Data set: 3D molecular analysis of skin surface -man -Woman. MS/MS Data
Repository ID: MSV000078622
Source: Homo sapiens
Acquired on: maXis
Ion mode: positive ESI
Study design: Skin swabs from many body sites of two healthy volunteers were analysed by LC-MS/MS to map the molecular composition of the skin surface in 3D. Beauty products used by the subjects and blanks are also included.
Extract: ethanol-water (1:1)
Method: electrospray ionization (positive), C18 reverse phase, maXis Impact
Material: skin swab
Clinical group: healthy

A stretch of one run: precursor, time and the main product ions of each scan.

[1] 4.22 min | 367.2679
#m/z|Intensität
158.962|11
176.979|17
181.149|12
205.131|16
246.218|11
278.008|9
310.072|14
318.082|10
341.236|14
342.034|16
342.107|13
359.402|11
365.058|12
365.134|100

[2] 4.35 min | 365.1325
#m/z|Intensität
156.948|7
170.026|7
192.987|7
251.124|7
253.112|7
267.269|6
277.024|7
295.212|8
336.392|8
338.253|8
343.279|7
363.201|9
363.227|7
365.134|100

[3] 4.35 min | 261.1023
#m/z|Intensität
129.089|95
196.010|100
220.030|93
221.956|100
224.132|80
241.037|66

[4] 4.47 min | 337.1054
#m/z|Intensität
97.016|15
144.865|11
182.139|17
195.150|14
199.832|11
207.848|15
272.878|13
293.020|15
302.894|13
335.108|12
335.155|12
335.185|20
335.218|11
337.106|100

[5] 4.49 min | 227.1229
#m/z|Intensität
98.961|10
100.941|14
101.943|13
112.925|10
115.033|11
115.957|11
141.166|14
166.978|15
185.095|14
186.959|9
187.064|16
212.169|10
225.161|12
227.125|100

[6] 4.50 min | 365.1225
#m/z|Intensität
136.046|20
159.889|62
219.045|100
233.082|57
242.061|16
244.915|52
251.090|27
257.217|95
319.045|34
320.080|68
347.014|57
349.250|82

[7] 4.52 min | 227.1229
#m/z|Intensität
113.972|6
124.007|5
143.958|6
144.166|6
172.967|6
180.176|7
181.160|5
184.971|6
189.078|9
202.019|6
209.176|7
214.914|7
225.105|5
227.125|100

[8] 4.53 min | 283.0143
#m/z|Intensität
121.101|80
169.047|96
193.984|67
226.103|96
243.276|55
248.244|88
252.012|94
260.988|55
263.230|73
264.177|53
265.188|100
265.253|73
267.038|63
281.177|75

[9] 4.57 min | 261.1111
#m/z|Intensität
166.985|57
169.927|100
198.116|68
202.961|63
206.930|17
219.104|45
242.091|17
250.843|55
259.023|52

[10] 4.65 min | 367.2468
#m/z|Intensität
107.906|18
188.031|16
211.091|16
233.066|14
237.152|13
251.149|15
281.818|23
287.027|20
322.195|13
327.951|19
335.137|12
360.236|20
365.137|100
365.177|13

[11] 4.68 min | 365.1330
#m/z|Intensität
123.047|8
217.093|6
234.073|6
240.246|6
252.153|6
265.106|7
279.227|6
298.978|6
311.731|7
322.688|5
337.985|5
350.403|5
360.240|7
365.136|100

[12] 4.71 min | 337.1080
#m/z|Intensität
88.878|14
104.056|10
158.962|11
218.998|11
223.135|14
233.884|19
242.925|10
256.878|15
277.183|13
294.234|13
303.233|13
310.920|18
335.183|22
337.105|100
